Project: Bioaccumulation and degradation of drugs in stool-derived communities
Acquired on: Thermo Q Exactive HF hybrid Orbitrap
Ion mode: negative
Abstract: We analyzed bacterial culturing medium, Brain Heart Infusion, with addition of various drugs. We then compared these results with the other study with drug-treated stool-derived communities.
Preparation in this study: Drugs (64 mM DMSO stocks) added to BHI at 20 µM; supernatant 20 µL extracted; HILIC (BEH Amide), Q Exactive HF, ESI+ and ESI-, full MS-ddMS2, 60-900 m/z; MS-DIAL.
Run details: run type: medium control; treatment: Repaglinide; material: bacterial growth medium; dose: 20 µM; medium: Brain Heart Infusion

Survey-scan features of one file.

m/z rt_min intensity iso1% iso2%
241.142 1.63 1.5e5 - -
172.061 1.63 1.1e6 - -
160.061 1.63 8.3e5 - -
239.077 1.63 6.2e5 - -
180.052 1.63 5.9e5 - -
181.017 1.63 3.2e5 - -
253.093 1.63 2.2e5 - -
347.146 1.63 1.8e5 - -
437.241 1.63 1.6e5 - -
331.022 1.63 1.5e5 - -
277.096 1.64 1.1e6 - -
376.174 1.64 4.5e5 22 -
113.006 1.64 3.9e5 - -
233.028 1.64 3.5e5 - -
279.093 1.64 3.5e5 - -
107.035 1.64 3.0e5 - -
614.287 1.64 2.7e5 - -
359.136 1.64 2.0e5 - -
299.016 1.64 2.0e5 - -
430.184 1.64 1.4e5 - -
145.031 1.64 1.3e5 - -
469.231 1.65 7.0e5 29 -
60.279 1.65 5.8e5 - -
414.188 1.65 3.9e5 - -
505.229 1.65 3.8e5 - -
372.160 1.65 3.5e5 - -
273.109 1.65 2.6e5 - -
120.814 1.65 1.8e5 - -
120.811 1.65 1.7e5 - -
419.149 1.65 1.6e5 - -
197.129 1.66 1.5e6 12 -
60.280 1.66 7.0e5 - -
242.117 1.66 5.8e5 - -
285.055 1.66 3.9e5 - -
374.172 1.66 3.3e5 - -
387.050 1.66 2.8e5 - -
395.077 1.66 2.7e5 - -
139.006 1.66 2.3e5 - -
267.010 1.66 1.9e5 - -
371.090 1.66 1.4e5 - -
111.019 1.66 1.1e6 - -
134.020 1.66 6.9e5 - -
177.040 1.66 5.7e5 - -
243.069 1.66 4.6e5 - -
140.035 1.66 4.1e5 - -
527.182 1.66 1.8e5 - -
381.019 1.66 1.4e5 - -
167.056 1.67 3.5e5 - -
237.007 1.67 3.1e5 - -
309.107 1.67 2.9e5 - -
779.293 1.67 2.1e5 - -
121.299 1.67 1.7e5 - -
257.114 1.67 1.7e5 - -
460.121 1.67 1.6e5 - -
321.018 1.67 1.5e5 - -
378.124 1.68 8.5e5 - -
570.242 1.68 4.3e5 - -
377.158 1.68 3.9e5 - -
471.173 1.68 3.7e5 - -
529.125 1.68 2.7e5 - -
113.008 1.68 2.4e5 - -
133.079 1.68 2.3e5 - -
453.082 1.68 1.9e5 - -
413.183 1.68 1.9e5 - -
121.297 1.68 1.9e5 - -
119.059 1.68 1.8e5 - -
468.076 1.68 1.8e5 - -
495.118 1.68 7.7e5 28 -
280.043 1.68 7.4e5 - -
244.059 1.68 5.0e5 - -
518.226 1.68 4.2e5 33 -
299.034 1.68 3.6e5 - -
339.096 1.68 2.7e5 - -
302.559 1.68 1.9e5 - -
224.005 1.68 1.6e5 - -
242.000 1.68 1.3e5 - -
110.024 1.69 8.0e5 - -
200.056 1.69 6.5e5 - -
72.268 1.69 4.8e5 - -
118.040 1.69 4.4e5 - -
327.024 1.69 2.7e5 - -
389.062 1.69 2.2e5 - -
421.068 1.69 1.7e5 - -
252.088 1.69 1.7e5 - -
285.019 1.69 1.7e5 - -
487.114 1.69 1.7e5 - -
347.073 1.70 8.6e5 20 -
60.766 1.70 6.8e5 - -
60.765 1.70 5.2e5 - -
72.266 1.70 4.2e5 - -
404.131 1.70 4.2e5 - -
381.061 1.70 3.0e5 - -
344.074 1.70 2.6e5 - -
388.993 1.70 2.5e5 - -
494.122 1.70 2.3e5 - -
534.294 1.70 2.3e5 - -
181.036 1.70 2.1e5 - -
504.184 1.70 2.1e5 - -
361.089 1.70 2.1e5 - -
542.226 1.70 2.0e5 - -
403.077 1.70 1.9e5 - -
487.133 1.70 1.7e5 - -
123.008 1.70 1.6e5 - -
153.030 1.70 1.5e5 - -
171.066 1.70 1.4e5 - -
89.264 1.70 1.4e5 - -
264.063 1.70 1.3e5 - -
342.987 1.70 8.9e5 - -
136.028 1.70 4.6e5 - -
452.131 1.70 4.5e5 - -
416.131 1.70 4.3e5 - -
379.082 1.70 4.1e5 - -
311.050 1.70 3.7e5 31 -
152.035 1.70 3.5e5 - -
459.175 1.70 3.2e5 - -
373.089 1.70 2.8e5 - -
421.093 1.70 2.6e5 - -
507.141 1.70 2.1e5 - -
496.158 1.70 1.9e5 - -
132.029 1.70 1.6e5 - -
360.105 1.71 1.5e6 - -
448.158 1.71 6.7e5 - -
333.094 1.71 6.6e5 - -
339.065 1.71 5.3e5 - -
341.039 1.71 4.1e5 - -
451.067 1.71 3.8e5 - -
405.115 1.71 3.3e5 - -
503.200 1.71 2.8e5 - -
379.125 1.71 2.1e5 - -
493.125 1.71 1.7e5 - -
472.103 1.71 1.7e5 - -
141.017 1.71 1.6e5 - -
544.169 1.72 1.2e6 28 -
518.145 1.72 5.7e5 - -
208.061 1.72 4.5e5 - -
92.024 1.72 3.6e5 - -
288.109 1.72 1.9e5 - -
385.088 1.72 1.8e5 - -
194.988 1.72 1.5e5 - -
296.125 1.72 1.5e5 - -
291.083 1.72 1.5e5 - -
198.088 1.73 1.4e6 8 10
386.132 1.73 1.2e6 17 -
354.106 1.73 7.6e5 - -
322.105 1.73 7.3e5 22 -
260.114 1.73 6.1e5 - -
411.225 1.73 4.7e5 - -
262.039 1.73 4.6e5 - -
370.100 1.73 3.2e5 - -
220.098 1.73 2.9e5 - -
146.045 1.73 2.5e5 - -
100.003 1.73 2.4e5 - -
402.110 1.73 1.6e5 - -
407.017 1.73 1.5e5 - -
244.082 1.73 7.6e5 20 -
567.196 1.73 5.8e5 35 -
402.128 1.73 3.5e5 - -
490.195 1.73 2.8e5 - -
190.018 1.73 1.6e5 - -
572.258 1.73 1.4e5 - -
221.082 1.73 1.4e5 - -
383.132 1.74 7.7e5 - -
408.117 1.74 4.2e5 - -
245.114 1.74 3.4e5 - -
358.198 1.74 3.1e5 - -
273.146 1.74 2.7e5 - -
435.119 1.74 2.5e5 - -
335.111 1.74 2.0e5 - -
220.065 1.74 1.8e5 - -
78.275 1.74 1.4e5 - -
130.992 1.74 1.4e5 - -
204.087 1.75 1.5e6 11 -
188.002 1.75 1.1e6 - -
78.025 1.75 9.5e5 - -
169.098 1.75 6.5e5 - -
263.071 1.75 6.2e5 - -
366.014 1.75 5.1e5 15 -
476.179 1.75 4.1e5 - -
471.185 1.75 3.9e5 - -
540.176 1.75 3.5e5 - -
441.200 1.75 3.2e5 - -
475.159 1.75 2.9e5 - -
412.020 1.75 2.6e5 - -
204.981 1.75 2.4e5 - -
201.034 1.75 2.0e5 - -
215.009 1.75 1.7e5 - -
235.082 1.75 1.6e5 - -
324.157 1.75 1.5e5 - -
116.542 1.75 1.5e5 - -
413.025 1.75 1.4e5 - -
116.544 1.75 1.4e5 - -
281.088 1.75 1.4e6 16 -
541.172 1.75 1.2e6 22 -
78.023 1.75 1.0e6 - -
155.082 1.75 7.5e5 - -
512.157 1.75 6.8e5 - -
458.146 1.75 5.7e5 - -
364.067 1.75 5.0e5 - -
399.152 1.75 4.6e5 - -
167.082 1.75 4.4e5 - -
139.050 1.75 3.9e5 - -
411.152 1.75 3.3e5 - -
200.069 1.75 3.1e5 - -
413.168 1.75 2.5e5 - -
421.135 1.75 2.4e5 - -
292.083 1.75 2.4e5 - -
349.075 1.75 2.3e5 - -
299.125 1.75 2.0e5 - -
363.029 1.75 2.0e5 - -
313.000 1.75 1.9e5 - -
247.039 1.75 1.7e5 - -
111.008 1.75 1.6e5 - -
291.007 1.75 1.5e5 - -
79.956 1.75 1.5e5 - -
78.274 1.75 1.5e5 - -
317.006 1.75 1.3e5 - -
201.088 1.76 5.9e5 - -
267.060 1.76 2.8e5 - -
328.152 1.76 1.8e5 - -
127.050 1.76 1.7e5 - -
244.130 1.76 1.5e5 - -
313.651 1.76 1.4e5 - -
321.109 1.77 9.6e5 - -
191.049 1.77 8.4e5 - -
148.043 1.77 8.2e5 - -
329.135 1.77 5.0e5 21 -
136.991 1.77 4.9e5 - -
474.094 1.77 3.5e5 - -
317.978 1.77 2.9e5 - -
426.244 1.77 2.9e5 - -
305.043 1.77 2.7e5 - -
187.018 1.77 2.0e5 - -
356.183 1.77 1.4e5 - -
291.099 1.78 7.8e5 - -
298.997 1.78 4.8e5 - -
358.144 1.78 3.1e5 - -
526.228 1.78 2.6e5 - -
373.123 1.78 2.4e5 - -
502.252 1.78 2.3e5 - -
263.104 1.78 2.3e5 - -
202.018 1.78 2.2e5 - -
190.072 1.78 1.9e5 - -
514.252 1.78 1.6e5 - -
310.997 1.78 1.4e5 - -
94.994 1.79 5.7e5 - -
290.115 1.79 5.5e5 - -
362.092 1.79 3.2e5 - -
141.019 1.79 3.0e5 - -
113.008 1.79 2.4e5 - -
174.023 1.79 1.9e5 - -
336.120 1.79 1.8e5 - -
328.188 1.80 8.0e5 22 -
348.178 1.80 7.2e5 18 -
318.045 1.80 1.4e5 - -
356.122 1.80 4.3e5 - -
162.042 1.80 3.8e5 - -
362.194 1.80 2.3e5 - -
338.110 1.80 2.0e5 - -
333.094 1.80 1.8e5 - -
360.178 1.81 3.8e5 17 -
250.057 1.81 3.0e5 - -
133.023 1.81 1.9e5 - -
114.019 1.81 1.7e5 - -
165.078 1.82 5.8e5 - -
102.948 1.82 2.3e5 - -
204.051 1.82 2.0e5 - -
184.074 1.83 2.1e5 - -
262.091 1.83 1.7e5 - -
211.083 1.83 1.6e5 - -
146.938 1.83 1.1e6 - -
75.008 1.83 4.7e5 - -
309.101 1.83 2.4e5 - -
294.028 1.83 2.3e5 - -
350.143 1.83 1.9e5 - -
169.061 1.83 1.7e5 - -
143.045 1.84 9.5e5 6 -
241.083 1.84 5.3e5 11 -
245.078 1.84 5.3e5 9 -
342.106 1.84 2.1e5 - -
212.104 1.84 1.3e5 - -
186.113 1.85 7.9e5 - -
425.241 1.85 1.0e6 - -
184.061 1.85 6.6e5 10 -
94.994 1.85 4.1e5 - -
298.055 1.85 1.6e5 - -
745.358 1.86 8.0e5 44 12
215.049 1.86 3.6e5 - -
313.114 1.86 3.0e5 - -
245.114 1.86 2.8e5 - -
154.062 1.86 1.5e5 - -
209.104 1.87 2.3e5 - -
197.056 1.87 1.5e5 - -
270.146 1.87 1.3e5 - -
99.044 1.88 4.5e5 - -
261.088 1.88 2.3e5 - -
323.098 1.88 1.8e5 - -
191.997 1.88 1.5e5 - -
132.867 1.88 1.4e5 - -
600.250 1.88 1.5e6 - -
101.024 1.88 7.7e5 - -
275.039 1.88 4.6e5 - -
229.119 1.88 4.4e5 - -
485.262 1.88 1.9e5 - -
216.087 1.88 1.8e5 - -
187.042 1.88 1.5e5 - -
164.057 1.89 6.1e5 - -
200.056 1.89 3.1e5 - -
455.168 1.89 1.5e5 - -
191.001 1.90 9.4e5 - -
326.091 1.90 1.7e5 - -
353.110 1.90 1.4e5 - -
124.062 1.90 8.8e5 - -
375.152 1.90 2.8e5 - -
437.157 1.90 1.9e5 - -
356.256 1.91 1.3e6 19 -
336.120 1.91 1.2e6 17 -
426.150 1.91 6.2e5 20 -
588.269 1.91 5.9e5 30 -
389.097 1.91 5.5e5 12 -
601.254 1.91 5.2e5 - -
209.049 1.91 4.4e5 - -
348.133 1.91 4.2e5 20 38
551.215 1.91 4.1e5 27 -
518.226 1.91 3.9e5 24 -
112.963 1.91 2.9e5 - -
519.210 1.91 2.1e5 - -
265.065 1.91 1.8e5 - -
584.367 1.91 1.4e5 - -
427.137 1.92 1.1e6 20 -
389.157 1.92 8.4e5 - -
271.145 1.92 5.7e5 - -
132.056 1.92 3.7e5 - -
296.957 1.92 3.4e5 - -
285.084 1.92 2.9e5 - -
313.079 1.92 2.8e5 - -
397.209 1.92 2.6e5 31 -
514.198 1.92 2.2e5 - -
566.283 1.92 2.1e5 - -
103.003 1.92 1.6e5 - -
351.093 1.92 1.5e5 - -
443.132 1.92 1.5e5 - -
464.190 1.92 1.4e5 - -
201.034 1.93 1.3e6 8 -
265.019 1.93 1.3e6 9 -
152.023 1.93 6.3e5 - -
61.987 1.93 5.5e5 - -
353.067 1.93 4.7e5 - -
303.060 1.93 3.8e5 - -
108.019 1.93 2.8e5 - -
505.267 1.93 2.0e5 - -
370.198 1.93 1.8e5 - -
214.022 1.93 1.7e5 - -
479.062 1.93 1.3e5 - -
429.145 1.93 5.9e5 - -
157.036 1.93 5.2e5 - -
477.197 1.93 2.4e5 - -
167.001 1.93 2.2e5 - -
135.970 1.93 1.6e5 - -
361.162 1.94 8.1e5 12 27
325.081 1.94 4.0e5 - -
466.148 1.94 3.7e5 - -
404.183 1.94 2.5e5 - -
385.148 1.94 2.4e5 - -
194.012 1.94 1.9e5 - -
271.111 1.94 1.7e5 - -
552.199 1.94 1.6e5 - -
263.058 1.94 1.5e5 - -
376.224 1.94 1.5e5 - -
323.106 1.94 1.5e5 - -
248.080 1.94 1.4e5 - -
402.152 1.94 1.4e5 - -
263.081 1.95 1.2e6 15 37
228.101 1.95 7.2e5 - -
172.097 1.95 4.6e5 - -
425.204 1.95 4.2e5 15 -
175.024 1.95 3.7e5 - -
441.199 1.95 3.4e5 - -
113.803 1.95 2.4e5 - -
113.806 1.95 2.0e5 - -
228.069 1.95 1.9e5 - -
555.140 1.95 1.5e5 - -
521.226 1.95 1.5e5 - -
303.120 1.95 1.5e5 - -
430.183 1.95 1.4e5 - -
349.013 1.95 1.3e5 - -
152.986 1.95 1.1e6 - -
472.194 1.95 5.2e5 22 -
373.034 1.95 4.2e5 - -
629.237 1.95 3.5e5 - -
295.091 1.95 2.6e5 - -
416.204 1.95 1.7e5 - -
226.144 1.95 1.6e5 - -
293.115 1.96 4.3e5 - -
327.029 1.96 2.8e5 - -
252.948 1.96 2.7e5 - -
390.240 1.96 2.6e5 - -
494.178 1.96 2.0e5 - -
572.273 1.96 2.0e5 - -
142.050 1.96 1.6e5 - -
113.007 1.97 2.7e5 - -
